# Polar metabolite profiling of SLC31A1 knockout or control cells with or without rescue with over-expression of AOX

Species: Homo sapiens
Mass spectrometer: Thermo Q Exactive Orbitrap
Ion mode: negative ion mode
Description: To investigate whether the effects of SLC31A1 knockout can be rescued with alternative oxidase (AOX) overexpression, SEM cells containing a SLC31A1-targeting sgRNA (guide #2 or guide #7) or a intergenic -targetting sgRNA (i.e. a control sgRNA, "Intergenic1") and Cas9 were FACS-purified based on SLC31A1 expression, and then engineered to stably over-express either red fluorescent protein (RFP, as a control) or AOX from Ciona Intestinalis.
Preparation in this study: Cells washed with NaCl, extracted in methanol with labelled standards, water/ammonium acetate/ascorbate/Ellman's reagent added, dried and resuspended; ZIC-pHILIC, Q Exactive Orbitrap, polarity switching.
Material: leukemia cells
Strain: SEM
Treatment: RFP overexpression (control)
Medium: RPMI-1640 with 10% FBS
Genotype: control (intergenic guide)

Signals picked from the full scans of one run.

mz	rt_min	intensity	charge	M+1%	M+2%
395.085	7.82	6.7e4	-	-	-
291.053	7.84	8.5e5	1	8	-
446.991	7.84	5.6e5	1	13	-
290.057	7.84	2.1e5	-	-	-
328.061	7.85	1.3e6	-	-	-
71.014	7.85	9.1e5	-	-	-
133.014	7.85	6.5e5	-	-	-
201.052	7.85	4.8e5	-	-	-
515.035	7.85	4.5e5	1	22	-
228.000	7.85	3.8e5	-	-	-
189.021	7.85	2.2e5	-	-	-
359.084	7.85	2.0e5	-	-	-
353.037	7.85	1.8e5	-	-	-
381.067	7.85	1.6e5	-	-	-
535.053	7.85	1.5e5	-	-	-
394.009	7.85	1.1e5	-	-	-
83.762	7.85	8.4e4	-	-	-
485.030	7.85	7.7e4	-	-	-
292.070	7.85	7.4e4	-	-	-
563.050	7.85	6.9e4	-	-	-
185.009	7.87	1.3e6	-	-	-
219.051	7.87	1.0e6	-	-	-
196.055	7.87	8.1e5	-	-	-
329.062	7.87	2.8e5	-	-	-
330.076	7.87	2.4e5	-	-	-
124.988	7.87	2.2e5	-	-	-
247.027	7.87	1.1e5	-	-	-
448.079	7.87	1.0e5	-	-	-
413.095	7.87	1.0e5	-	-	-
370.063	7.87	7.5e4	-	-	-
374.113	7.87	7.3e4	-	-	-
343.068	7.87	7.1e4	-	-	-
336.062	7.89	1.4e6	-	-	-
371.030	7.89	2.2e5	1	11	-
353.018	7.89	8.1e4	-	-	-
517.049	7.89	7.2e4	-	-	-
162.970	7.90	8.6e5	-	-	-
105.008	7.90	5.4e5	-	-	-
211.002	7.90	4.3e5	-	-	-
127.999	7.90	3.9e5	-	-	-
